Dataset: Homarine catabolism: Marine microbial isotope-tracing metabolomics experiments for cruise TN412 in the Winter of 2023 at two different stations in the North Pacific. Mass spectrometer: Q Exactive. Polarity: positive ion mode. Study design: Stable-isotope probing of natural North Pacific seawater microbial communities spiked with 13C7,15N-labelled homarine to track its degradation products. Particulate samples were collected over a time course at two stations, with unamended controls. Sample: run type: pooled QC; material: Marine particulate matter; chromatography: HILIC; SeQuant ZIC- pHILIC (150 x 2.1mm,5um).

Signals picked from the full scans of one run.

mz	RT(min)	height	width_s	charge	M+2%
146.118	10.46	4.8e6	12	1	-
271.129	10.46	8.1e5	13	-	-
98.072	10.53	1.5e6	4	1	-
101.071	10.53	9.6e5	4	-	-
112.087	10.53	8.3e5	4	-	-
110.072	10.53	5.4e5	4	-	-
140.082	10.53	4.6e5	4	-	-
125.082	10.53	4.4e5	9	-	-
129.066	10.56	2.8e6	12	1	-
236.149	10.57	2.1e7	11	1	1
92.037	10.63	5.2e5	27	-	-
101.071	10.71	6.2e5	4	-	-
94.046	10.72	7.5e5	33	-	-
272.134	10.82	1.6e6	12	1	2
255.108	10.82	8.2e5	11	1	2
329.135	10.85	7.8e5	11	1	3
266.160	10.85	5.3e5	11	1	-
190.108	10.95	1.3e6	9	1	-
247.058	11.00	3.5e6	9	1	2
98.985	11.00	5.8e5	9	-	-
101.071	11.05	5.9e5	4	-	-
98.072	11.05	5.8e5	4	-	-
176.128	11.06	1.6e6	10	1	-
92.037	11.06	4.5e5	9	-	-
169.093	11.08	8.1e5	8	-	-
721.056	11.09	4.5e5	29	-	-
336.053	11.11	6.9e5	31	-	-
716.062	11.11	6.4e5	28	-	-
285.047	11.11	4.6e5	30	-	-
177.044	11.14	7.0e5	31	-	-
717.062	11.16	3.5e6	31	1	43
340.048	11.16	1.0e6	31	-	-
446.054	11.16	9.3e5	30	-	-
444.057	11.16	8.2e5	30	-	-
497.060	11.16	6.2e5	29	1	-
192.123	11.16	5.0e5	13	-	-
342.045	11.16	4.5e5	31	-	-
713.067	11.17	7.9e6	29	1	78
711.070	11.17	6.5e6	31	1	-
709.074	11.17	3.3e6	31	1	-
338.050	11.17	1.3e6	33	-	-
499.057	11.17	8.0e5	28	1	71
552.061	11.17	7.7e5	22	-	-
553.059	11.17	7.5e5	21	-	-
554.058	11.17	7.3e5	21	-	-
179.041	11.17	6.6e5	31	-	-
448.051	11.17	6.2e5	30	1	37
551.062	11.17	5.7e5	22	-	-
92.037	11.22	4.7e5	7	-	-
194.010	11.23	5.1e5	52	1	82
181.109	11.25	5.9e5	11	-	-
176.092	11.26	1.0e6	11	1	7
156.984	11.26	5.1e5	54	1	-
80.948	11.28	5.8e5	4	-	-
252.144	11.30	3.4e7	10	1	1
182.033	11.30	8.4e5	14	-	-
141.007	11.30	6.3e5	23	1	45
112.087	11.30	5.0e5	7	-	-
80.949	11.31	5.6e5	4	-	-
92.037	11.33	5.1e5	14	-	-
98.072	11.34	1.1e6	7	1	-
190.108	11.34	8.1e5	9	1	-
193.053	11.42	4.0e6	10	1	5
117.055	11.45	8.4e5	11	1	-
179.074	11.48	9.1e6	10	1	4
245.113	11.51	9.8e6	12	1	1
269.106	11.51	6.9e5	11	1	6
126.022	11.54	1.7e6	9	1	4
90.056	11.57	2.1e6	9	1	-
90.092	11.57	5.4e5	15	-	-
206.103	11.62	1.4e6	11	1	-
98.072	11.62	1.3e6	7	-	-
110.072	11.62	7.6e5	7	1	-
128.954	11.62	7.1e5	7	-	-
112.087	11.62	6.9e5	5	-	-
122.072	11.62	5.6e5	5	-	-
258.110	11.64	2.8e7	11	1	1
280.092	11.64	1.1e6	8	1	-
104.107	11.64	8.3e5	11	1	-
139.018	11.65	1.2e6	27	-	-
203.053	11.70	6.6e5	18	1	-
62.061	11.70	5.9e5	99	-	-
303.119	11.72	7.1e5	11	1	-
209.048	11.76	6.4e6	10	1	4
296.046	11.78	5.4e5	168	-	-
275.071	11.86	4.6e6	10	1	4
282.119	11.87	6.7e5	11	1	4
130.050	11.90	3.5e6	10	1	1
74.097	11.90	1.3e6	58	1	-
84.045	11.90	9.2e5	10	1	-
148.074	11.90	5.7e5	10	1	5
286.113	11.92	7.1e5	10	1	-
92.037	11.93	5.2e5	195	-	-
333.129	11.96	5.8e6	11	1	2
276.196	12.04	4.5e5	687	1	-
114.092	12.04	4.5e5	26	-	-
338.342	12.18	5.3e5	280	-	-
367.094	12.20	1.1e6	164	-	-
90.056	12.23	6.1e5	10	1	-
148.061	12.28	9.9e5	10	1	-
104.071	12.32	2.0e6	14	1	-
106.050	12.40	4.4e5	10	-	-
76.040	12.45	5.2e5	10	-	-
175.072	12.53	4.8e5	9	1	-
148.061	12.64	1.7e7	9	1	1
130.050	12.64	3.5e6	9	1	1
84.045	12.64	2.8e6	9	1	2
149.058	12.64	9.8e5	9	1	7
154.074	12.64	8.8e5	9	-	-
102.055	12.64	8.0e5	9	1	-
176.103	12.68	4.7e5	9	1	-
336.096	12.78	1.4e6	9	1	4
184.074	12.79	2.8e6	13	1	1
98.072	12.85	9.7e5	4	-	-
101.071	12.85	6.1e5	4	-	-
134.045	12.90	6.0e5	7	1	-
104.071	12.92	5.5e5	6	-	-
104.107	13.02	1.4e6	27	-	-
104.071	13.16	5.0e5	6	-	-
104.071	13.41	4.9e5	105	-	-
98.072	13.46	1.1e6	3	-	-
101.071	13.46	5.4e5	4	-	-
112.087	13.46	4.4e5	4	-	-
101.071	13.55	4.4e5	4	-	-
62.061	13.85	5.3e5	27	-	-
100.025	14.15	8.7e5	176	1	-
82.014	14.33	1.2e6	216	-	-
139.018	14.55	1.8e6	104	-	-
181.031	14.55	7.0e5	129	-	-
164.067	14.56	3.6e6	56	1	16
98.072	14.78	4.9e5	16	-	-
137.983	14.98	1.0e6	5	-	-
98.072	14.98	8.6e5	5	1	-
142.939	14.98	5.1e5	4	-	-
101.071	14.98	4.6e5	5	-	-
94.046	14.99	1.2e6	485	-	-
260.001	14.99	6.0e5	30	1	-
252.977	14.99	4.7e5	12	-	-
248.022	15.01	4.9e6	14	-	-
244.024	15.01	2.0e6	31	1	2
465.926	15.01	1.7e6	17	1	31
478.010	15.01	1.4e6	12	1	19
276.965	15.01	1.3e6	23	1	-
707.998	15.01	1.1e6	11	1	25
391.958	15.01	9.4e5	18	1	26
218.975	15.01	8.3e5	30	1	-
292.942	15.01	7.3e5	22	-	-
695.914	15.01	6.1e5	16	1	48
366.910	15.01	5.3e5	19	-	-
250.018	15.01	4.6e5	14	-	-
133.028	15.02	9.9e6	16	-	-
363.016	15.02	1.8e6	12	-	-
230.995	15.02	1.5e6	15	-	-
593.004	15.02	1.5e6	11	1	23
350.932	15.02	7.6e5	20	1	29
580.920	15.02	6.9e5	16	1	38
135.024	15.02	4.8e5	16	-	-
822.992	15.04	4.8e5	11	1	37
202.997	15.08	2.6e6	31	-	-
221.008	15.08	7.8e5	31	-	-
98.072	15.16	5.1e5	10	-	-
250.988	15.22	6.2e6	276	1	-
114.092	15.40	4.4e5	51	-	-
98.072	15.87	5.5e5	21	-	-
181.031	16.23	6.7e5	524	-	-
367.094	16.52	5.4e5	133	-	-
114.092	16.53	4.4e5	51	-	-
114.092	16.93	4.5e5	9	-	-
114.092	17.30	4.6e5	45	-	-
114.092	18.13	4.5e5	24	-	-
257.933	19.09	1.2e6	12	-	-
175.119	19.45	1.1e6	24	1	-
98.072	19.63	4.9e5	61	-	-
74.097	20.18	6.2e5	540	-	-
61.040	20.33	5.0e5	304	-	-
114.092	22.32	5.1e5	265	-	-
75.056	22.32	4.4e5	291	-	-
114.092	22.92	4.4e5	6	-	-
125.038	23.17	1.5e6	559	1	-
124.041	23.17	1.4e6	558	-	-
155.982	23.17	5.0e5	486	-	-
114.092	23.17	4.4e5	20	-	-
141.051	23.28	2.8e6	554	-	-
95.050	23.34	4.5e5	17	-	-
123.041	23.38	1.1e7	561	1	-
166.046	23.38	5.8e5	119	-	-
143.049	23.38	4.4e5	518	-	-
118.035	23.89	5.0e5	36	-	-
118.035	23.96	5.0e5	5	-	-
97.992	23.99	2.7e6	553	-	-
158.015	24.08	4.6e5	102	-	-
82.014	24.13	2.6e6	115	-	-
118.035	24.13	5.8e5	28	1	-
84.012	24.15	4.6e5	48	-	-
100.025	24.18	3.6e6	104	1	16
214.090	24.42	3.4e7	73	1	5
158.027	24.42	2.7e6	71	1	-
231.116	24.44	3.0e6	71	-	-
118.065	24.44	1.7e6	523	1	-
95.050	24.44	1.2e6	65	-	-
141.000	24.44	1.1e6	75	-	-
61.040	24.44	8.7e5	84	-	-
74.097	24.45	5.4e5	36	-	-
114.092	24.47	5.6e5	98	-	-
122.007	24.56	1.5e6	18	1	15
96.958	24.59	7.1e5	18	-	-
82.538	24.62	9.9e5	91	-	-
98.072	24.62	6.6e5	7	-	-
186.944	24.65	3.5e6	19	1	-
120.973	24.65	1.8e6	16	1	15
202.922	24.65	1.3e6	18	-	-
162.929	24.65	9.9e5	16	-	-
226.937	24.70	2.1e6	23	-	-
188.942	24.70	5.0e5	16	-	-
292.908	24.71	2.3e6	20	-	-
82.538	24.73	8.2e5	17	-	-
94.046	24.73	6.0e5	42	-	-
74.061	24.74	1.7e6	26	-	-
75.056	24.74	6.0e5	74	-	-
103.087	24.74	5.0e5	21	-	-
101.071	24.74	4.8e5	5	-	-
60.045	24.85	1.1e6	64	-	-
87.092	24.85	7.7e5	5	-	-
119.082	24.85	6.8e5	5	-	-
274.910	24.87	4.2e7	16	-	-
380.875	24.87	1.1e7	14	-	-
424.865	24.88	5.4e6	14	-	-
570.847	24.88	4.6e6	13	-	-
252.928	24.88	3.4e6	17	-	-
208.939	24.88	2.8e6	17	-	-
340.882	24.91	1.9e7	15	-	-
74.061	24.91	1.7e6	11	-	-
128.954	24.93	2.2e8	19	1	1
234.918	24.93	5.5e7	17	-	-
318.900	24.93	1.1e7	16	-	-
402.883	24.93	7.1e6	15	-	-
632.848	24.93	6.0e6	12	-	-
526.884	24.93	6.0e6	14	-	-
548.866	24.93	5.9e6	14	-	-
380.900	24.93	5.4e6	15	-	-
464.883	24.93	5.2e6	15	-	-
716.830	24.93	4.9e6	14	-	-
694.849	24.93	2.6e6	14	-	-
590.857	24.93	2.4e6	11	-	-
592.829	24.93	2.4e6	14	-	-
358.893	24.93	1.5e6	14	-	-
168.946	24.94	2.7e7	18	-	-
62.982	24.94	2.5e7	19	-	-
296.918	24.94	8.6e6	18	-	-
446.847	24.94	7.3e6	14	-	-
486.865	24.94	5.6e6	14	-	-
654.830	24.94	3.8e6	12	-	-
212.936	24.94	3.0e6	19	-	-
236.072	24.94	2.8e6	15	1	-
610.866	24.94	2.6e6	14	-	-
685.830	24.94	1.8e6	12	-	-
358.919	24.94	1.8e6	18	-	-
274.936	24.94	1.5e6	19	-	-
698.795	24.94	1.3e6	10	-	-
442.901	24.94	1.0e6	17	-	-
64.017	24.94	9.3e5	15	-	-
